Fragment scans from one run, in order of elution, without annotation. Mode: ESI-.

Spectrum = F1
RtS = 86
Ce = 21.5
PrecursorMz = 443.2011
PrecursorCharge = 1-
             ProductMz  RelativeIntensity [%]
               57.9230                      2
               69.0270                     56
              112.9844                      7
              163.0325                    100
              165.0283                      6
              305.2118                     36
              323.2224                      5
              335.1696                      4
              337.1740                     10
              355.0065                      2
              379.2507                      4
              397.1963                     12

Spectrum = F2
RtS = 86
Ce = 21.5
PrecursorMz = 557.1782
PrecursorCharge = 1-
             ProductMz  RelativeIntensity [%]
              100.9322                     18
              115.9194                     43
              158.9745                    100
              159.9753                      3
              160.9720                      3
              163.0325                     16

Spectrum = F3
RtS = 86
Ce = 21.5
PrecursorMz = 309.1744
             ProductMz  RelativeIntensity [%]
               99.0076                      1
              101.0594                      3
              137.0960                      3
              155.1065                      1
              171.1017                      7
              193.1227                      1
              209.1176                      1
              265.2177                      1
              291.1968                      8
              309.1748                    100

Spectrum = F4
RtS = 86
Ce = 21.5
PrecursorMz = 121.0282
             ProductMz  RelativeIntensity [%]
               94.0040                      1
               94.0283                      1
              105.8948                      1
              121.0282                    100

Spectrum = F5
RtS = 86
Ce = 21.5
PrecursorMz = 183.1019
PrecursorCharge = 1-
             ProductMz  RelativeIntensity [%]
               68.9941                      4
               95.0486                      2
              112.9843                     34
              116.9274                      2
              136.8927                      2
              137.8909                      2
              138.8688                     14
              139.0754                      3
              139.1117                    100
              140.1150                      5
              183.1018                     25

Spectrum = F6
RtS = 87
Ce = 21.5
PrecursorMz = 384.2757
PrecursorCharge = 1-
             ProductMz  RelativeIntensity [%]
               99.9245                      5
              144.0749                      5
              150.0008                     19
              163.0326                    100
              164.0350                     15
              165.9779                     43
              243.1122                      4
              249.0159                     10
              267.2171                      6
              270.9131                      5
              273.0610                      5
              296.0320                     37
              320.2611                      6
              338.2711                      6

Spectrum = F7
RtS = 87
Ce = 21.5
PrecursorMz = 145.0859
             ProductMz  RelativeIntensity [%]
               83.0488                      3
               99.0801                      3
               99.9243                      5
              100.9322                     35
              101.0594                      3
              101.9324                      4
              115.9194                    100
              116.9195                     12
              116.9273                      3
              145.0859                      5

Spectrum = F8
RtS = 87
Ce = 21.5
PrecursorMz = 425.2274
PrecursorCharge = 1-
             ProductMz  RelativeIntensity [%]
              163.0325                    100
              425.2280                      8

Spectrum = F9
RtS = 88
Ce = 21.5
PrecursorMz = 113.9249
             ProductMz  RelativeIntensity [%]
               68.9943                     18
               69.9976                     18
               70.0284                      1
               97.9300                     10
              113.9249                    100

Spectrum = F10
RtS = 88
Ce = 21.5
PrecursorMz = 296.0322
             ProductMz  RelativeIntensity [%]
              249.1486                      1
              264.0599                      1
              277.1808                      1
              278.1845                      1
              296.0322                    100

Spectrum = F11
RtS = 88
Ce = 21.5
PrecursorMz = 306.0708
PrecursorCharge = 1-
             ProductMz  RelativeIntensity [%]
              305.2123                      3
              306.0709                    100
              306.1796                      1
              306.2148                     12

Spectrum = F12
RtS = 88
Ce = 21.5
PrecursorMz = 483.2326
             ProductMz  RelativeIntensity [%]
              112.9845                      3
              131.0605                      2
              162.0246                      6
              163.0325                    100
              164.0354                      3
              165.0282                      6
              319.1886                      3
              351.1963                      8
              465.2214                      4
              483.2281                     30

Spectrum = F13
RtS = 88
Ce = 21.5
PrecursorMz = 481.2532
             ProductMz  RelativeIntensity [%]
              163.0325                    100
              165.0287                      2

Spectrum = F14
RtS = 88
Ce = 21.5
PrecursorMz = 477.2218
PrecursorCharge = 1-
             ProductMz  RelativeIntensity [%]
              163.0325                    100
              477.2191                     11

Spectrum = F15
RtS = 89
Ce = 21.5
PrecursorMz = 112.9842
             ProductMz  RelativeIntensity [%]
               68.9942                    100
              112.9842                     11

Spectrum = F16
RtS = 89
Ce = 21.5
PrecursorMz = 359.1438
             ProductMz  RelativeIntensity [%]
               99.0801                     15
              101.0596                      3
              113.0959                     14
              115.0749                      4
              127.0753                      4
              129.0908                      4
              141.0909                     41
              157.0860                      5
              162.0247                      3
              163.0325                    100
              229.0437                      2
              283.1276                     10
              315.1542                      9
              327.1176                     29
              359.1434                     38

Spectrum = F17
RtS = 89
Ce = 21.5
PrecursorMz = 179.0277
             ProductMz  RelativeIntensity [%]
              146.0474                     14
              162.0248                      8
              179.0278                    100

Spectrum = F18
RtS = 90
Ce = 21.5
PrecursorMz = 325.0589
             ProductMz  RelativeIntensity [%]
               52.9821                      1
              116.9921                      1
              151.1432                      1
              161.0163                      1
              162.0247                     26
              163.0325                     15
              202.2572                      1
              214.7633                      1
              289.1377                      1
              305.2117                      1
              306.2171                      1
              307.2235                     25
              325.0589                    100

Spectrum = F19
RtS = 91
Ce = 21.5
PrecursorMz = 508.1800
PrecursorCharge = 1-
             ProductMz  RelativeIntensity [%]
               68.9942                      8
               69.0320                      3
              112.9842                    100

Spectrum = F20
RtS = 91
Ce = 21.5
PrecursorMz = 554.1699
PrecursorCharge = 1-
             ProductMz  RelativeIntensity [%]
              100.9322                     13
              115.9194                     28
              158.9745                    100

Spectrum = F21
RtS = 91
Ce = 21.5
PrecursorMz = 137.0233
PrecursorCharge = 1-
             ProductMz  RelativeIntensity [%]
               93.0331                     97
              108.0204                      2
              137.0232                    100

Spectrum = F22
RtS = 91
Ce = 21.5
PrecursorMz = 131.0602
             ProductMz  RelativeIntensity [%]
               54.9972                      1
               69.9291                      5
               69.9335                      4
               85.0643                      5
               87.0438                      4
               99.9244                      6
              113.9249                     22
              131.0603                    100

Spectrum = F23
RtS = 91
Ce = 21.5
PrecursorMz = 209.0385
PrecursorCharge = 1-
             ProductMz  RelativeIntensity [%]
              165.0911                      2
              178.0200                      7
              179.0276                    100
              194.0154                      3
              209.0386                     75

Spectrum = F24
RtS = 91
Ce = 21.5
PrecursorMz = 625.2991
             ProductMz  RelativeIntensity [%]
              158.9741                      2
              162.0254                      2
              163.0325                     97
              165.0283                      2
              265.1479                    100
              461.1906                     25

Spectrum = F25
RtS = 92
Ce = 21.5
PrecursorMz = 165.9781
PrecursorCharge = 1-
             ProductMz  RelativeIntensity [%]
               57.9745                      1
              134.0057                      1
              165.9781                    100

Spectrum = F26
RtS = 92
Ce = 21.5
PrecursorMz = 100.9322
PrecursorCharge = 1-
             ProductMz  RelativeIntensity [%]
               83.9292                      1
              100.9322                    100

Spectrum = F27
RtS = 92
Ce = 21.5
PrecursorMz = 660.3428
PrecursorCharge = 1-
             ProductMz  RelativeIntensity [%]
              265.1479                    100

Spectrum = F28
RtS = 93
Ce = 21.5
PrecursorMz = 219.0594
             ProductMz  RelativeIntensity [%]
               57.0330                      1
               70.8937                      1
               85.0279                      1
               99.0074                      2
              111.0072                      2
              129.0181                      5
              147.0552                      3
              157.8838                      1
              162.0246                     12
              163.0326                      8
              173.0084                      1
              175.0325                      1
              176.0404                      2
              177.0483                      7
              185.0714                      1
              186.0785                      1
              186.8873                      1
              219.0594                    100

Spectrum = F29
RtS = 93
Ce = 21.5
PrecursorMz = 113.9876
             ProductMz  RelativeIntensity [%]
               55.9187                      4
               58.9639                      3
               63.0727                      3
               68.9943                     93
               69.9976                    100
               97.9298                     58
              113.9873                     20

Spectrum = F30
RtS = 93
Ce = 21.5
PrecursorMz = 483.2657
             ProductMz  RelativeIntensity [%]
               70.0167                      5
              112.9842                      3
              131.0602                     16
              162.0248                      5
              163.0325                    100
              164.0358                      3
              165.0281                      5
              319.1914                      2
              351.1966                     70
              465.2241                      5
              483.2616                     32

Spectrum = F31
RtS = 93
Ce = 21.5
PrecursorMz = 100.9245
             ProductMz  RelativeIntensity [%]
               99.9243                     32
              100.9013                      1
              100.9246                     27
              100.9321                    100
              100.9666                      1

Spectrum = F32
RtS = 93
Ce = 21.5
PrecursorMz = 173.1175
             ProductMz  RelativeIntensity [%]
               57.0330                      6
               59.0124                     12
               63.0083                      2
               68.0222                      2
               71.0123                     10
               73.0279                      4
               85.9452                      2
               99.0073                      9
               99.9244                     36
              100.9320                     11
              111.0802                     41
              115.9195                     30
              116.9272                     38
              127.0756                      2
              127.1115                      6
              127.8463                      2
              129.0910                      5
              129.9351                      8
              142.9978                      2
              147.9458                      2
              155.0699                      3
              173.1173                    100

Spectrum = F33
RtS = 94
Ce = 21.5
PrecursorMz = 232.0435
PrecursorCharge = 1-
             ProductMz  RelativeIntensity [%]
              168.0809                      1
              232.0434                    100

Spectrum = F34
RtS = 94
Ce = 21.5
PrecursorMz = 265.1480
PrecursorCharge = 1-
             ProductMz  RelativeIntensity [%]
               96.9584                      1
              265.1479                    100

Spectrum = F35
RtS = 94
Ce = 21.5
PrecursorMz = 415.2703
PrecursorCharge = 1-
             ProductMz  RelativeIntensity [%]
               58.9076                      6
               77.1115                      5
               99.9245                      8
              102.0546                     49
              112.9840                     16
              163.0327                    100
              165.0282                      6
              265.1485                     29
              266.1503                     15
              295.2260                      7
              308.2434                      6
              314.2479                      6

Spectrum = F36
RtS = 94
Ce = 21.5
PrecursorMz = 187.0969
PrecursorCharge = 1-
             ProductMz  RelativeIntensity [%]
               59.0124                      2
               68.9932                     21
               68.9974                      6
               99.9244                      2
              113.9250                      3
              125.0959                     46
              126.0994                      2
              129.0547                      1
              141.1274                      3
              142.8971                      2
              143.8977                      3
              158.8924                      4
              159.8929                      5
              169.0858                      3
              187.0970                    100

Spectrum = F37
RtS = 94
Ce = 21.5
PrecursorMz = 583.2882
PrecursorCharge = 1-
             ProductMz  RelativeIntensity [%]
              112.9842                      3
              158.9748                      5
              163.0326                     30
              165.9775                      2
              265.1480                    100

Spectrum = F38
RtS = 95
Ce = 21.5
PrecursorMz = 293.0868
             ProductMz  RelativeIntensity [%]
               71.0123                      8
              112.9841                      5
              121.1006                      2
              171.1018                      6
              183.1386                      2
              220.1463                      9
              221.1543                     67
              223.1335                      3
              235.1701                     11
              236.1051                    100
              249.1853                      2
              275.2019                     34
              293.0871                     71

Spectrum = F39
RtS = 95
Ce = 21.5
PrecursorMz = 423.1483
             ProductMz  RelativeIntensity [%]
               80.9640                      1
               82.9594                      1
               99.9247                      1
              100.9324                      1
              112.9843                      5
              115.9195                      3
              116.9272                      8
              162.0249                      4
              163.0326                     18
              265.1475                      1
              269.9449                      1
              295.0643                      3
              375.1278                      3
              387.1298                      3
              393.1383                      1
              401.1072                      2
              405.1378                     21
              405.1893                      1
              409.1324                      1
              417.2689                      1
              419.1160                      6
              423.1489                    100

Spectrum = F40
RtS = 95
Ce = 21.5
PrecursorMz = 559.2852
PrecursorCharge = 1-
             ProductMz  RelativeIntensity [%]
              112.9843                      3
              115.9193                      3
              147.0553                      4
              158.9738                      4
              163.0326                    100
              165.9782                      3
              265.1477                      2
              395.1794                      9
              513.3029                      4
              541.2759                      5
              559.2866                     74

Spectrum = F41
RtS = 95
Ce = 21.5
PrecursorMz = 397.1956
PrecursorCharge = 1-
             ProductMz  RelativeIntensity [%]
              163.0325                    100
              397.1942                      4

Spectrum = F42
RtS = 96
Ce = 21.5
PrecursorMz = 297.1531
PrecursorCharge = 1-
             ProductMz  RelativeIntensity [%]
              183.0128                      1
              297.1530                    100

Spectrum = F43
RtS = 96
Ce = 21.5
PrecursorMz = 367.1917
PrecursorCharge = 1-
             ProductMz  RelativeIntensity [%]
              163.0323                      2
              177.0910                      4
              349.2401                      1
              367.1909                    100

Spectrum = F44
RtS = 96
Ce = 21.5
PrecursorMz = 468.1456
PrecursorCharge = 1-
             ProductMz  RelativeIntensity [%]
               71.9890                      2
               99.9243                     90
              100.9322                     20
              113.1449                      3
              115.9194                     47
              144.9223                     71
              148.0362                      2
              150.0003                      3
              163.0329                     32
              164.0364                     14
              165.9783                      4
              225.2538                      2
              304.0729                      4
              375.1261                      3
              405.1384                     14
              419.1184                      4
              423.1482                    100
              424.1454                      3
              437.2758                      2
              439.5087                      3
              466.4917                      2

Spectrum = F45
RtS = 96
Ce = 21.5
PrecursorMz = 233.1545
             ProductMz  RelativeIntensity [%]
               83.0485                      1
               99.0074                      1
              111.0076                      1
              129.0183                      2
              163.0330                      2
              233.1543                    100

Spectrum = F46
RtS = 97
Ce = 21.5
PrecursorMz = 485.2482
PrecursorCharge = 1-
             ProductMz  RelativeIntensity [%]
               53.9176                      6
              147.0555                      2
              163.0325                     92
              321.2073                      2
              337.1844                      5
              451.2600                      3
              467.2371                     16
              485.2480                    100

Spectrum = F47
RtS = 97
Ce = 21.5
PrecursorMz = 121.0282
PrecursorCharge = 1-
             ProductMz  RelativeIntensity [%]
               70.7831                      3
               94.0284                      3
              121.0282                    100

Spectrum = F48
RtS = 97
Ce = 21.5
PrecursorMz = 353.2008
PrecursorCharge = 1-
             ProductMz  RelativeIntensity [%]
              163.0317                      1
              317.2131                      1
              335.2232                      1
              353.2006                    100

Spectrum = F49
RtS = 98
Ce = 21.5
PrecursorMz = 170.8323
             ProductMz  RelativeIntensity [%]
              109.0644                      2
              126.0994                      3
              127.0752                     18
              127.1114                      7
              153.0905                      3
              170.8323                    100

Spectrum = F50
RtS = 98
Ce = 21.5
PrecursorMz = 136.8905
             ProductMz  RelativeIntensity [%]
               93.0331                     58
              136.8905                    100

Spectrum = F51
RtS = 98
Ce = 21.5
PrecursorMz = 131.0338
             ProductMz  RelativeIntensity [%]
               73.0586                      3
               85.0644                     23
               87.0437                     42
               98.9376                      6
               99.9244                     27
              109.0900                      3
              113.9249                    100
              131.0344                     21

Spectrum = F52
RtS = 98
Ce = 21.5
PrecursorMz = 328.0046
             ProductMz  RelativeIntensity [%]
              162.0249                      5
              165.9780                    100
              328.0043                     31

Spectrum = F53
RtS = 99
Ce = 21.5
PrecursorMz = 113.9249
             ProductMz  RelativeIntensity [%]
               68.9942                     19
               69.9976                     17
               97.9298                     10
              113.9249                    100

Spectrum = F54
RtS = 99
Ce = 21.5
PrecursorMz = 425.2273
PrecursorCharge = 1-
             ProductMz  RelativeIntensity [%]
              163.0325                    100
              425.2265                     12

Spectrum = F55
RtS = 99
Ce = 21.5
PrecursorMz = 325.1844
             ProductMz  RelativeIntensity [%]
              162.0246                     11
              163.0329                      5
              305.2121                      3
              307.2208                     45
              325.1844                    100

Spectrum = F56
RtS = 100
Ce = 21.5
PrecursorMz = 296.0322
             ProductMz  RelativeIntensity [%]
              209.1541                      1
              262.9418                      1
              277.2163                      2
              296.0321                    100

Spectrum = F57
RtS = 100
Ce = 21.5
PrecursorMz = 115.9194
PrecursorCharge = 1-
             ProductMz  RelativeIntensity [%]
               70.9103                      2
               70.9143                      1
               99.9244                     11
              115.9194                    100

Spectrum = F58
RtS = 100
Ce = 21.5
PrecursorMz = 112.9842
             ProductMz  RelativeIntensity [%]
               68.9942                    100
               69.6720                      2
              112.9842                     10

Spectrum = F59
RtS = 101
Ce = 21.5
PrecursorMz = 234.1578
             ProductMz  RelativeIntensity [%]
               51.9349                      1
               72.9816                      1
               91.0426                      1
              117.0833                      1
              145.0135                      1
              150.0615                      1
              234.1579                    100

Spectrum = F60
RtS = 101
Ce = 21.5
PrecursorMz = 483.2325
             ProductMz  RelativeIntensity [%]
              100.9321                      3
              112.9844                      5
              115.9192                      3
              131.0603                     16
              158.9744                      8
              162.0247                      8
              163.0325                    100
              164.0355                      2
              165.0285                      3
              319.1923                      3
              351.1966                     63
              465.2217                      4
              483.2371                     22

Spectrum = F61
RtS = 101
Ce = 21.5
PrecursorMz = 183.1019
             ProductMz  RelativeIntensity [%]
               68.9942                      5
               95.0488                      3
              111.0800                      2
              112.9842                     47
              116.9272                      3
              125.8916                      2
              136.8935                      2
              137.8915                      3
              138.8685                     20
              139.0752                      4
              139.1116                    100
              140.1148                      2
              183.1017                     27

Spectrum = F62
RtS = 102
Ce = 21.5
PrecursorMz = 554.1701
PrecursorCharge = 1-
             ProductMz  RelativeIntensity [%]
              100.9321                     13
              115.9194                     29
              158.9745                    100

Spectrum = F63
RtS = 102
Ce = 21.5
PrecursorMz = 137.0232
             ProductMz  RelativeIntensity [%]
               93.0331                    100
              108.0198                      2
              137.0232                     92

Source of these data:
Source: Solanum lycopersicum
MS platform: Thermo Q Exactive Plus Orbitrap
Method: C30 reversed phase, negative mode
Material: roots
Extract: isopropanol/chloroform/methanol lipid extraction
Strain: Moneymaker
Treatment: control (no waterlogging)
Sample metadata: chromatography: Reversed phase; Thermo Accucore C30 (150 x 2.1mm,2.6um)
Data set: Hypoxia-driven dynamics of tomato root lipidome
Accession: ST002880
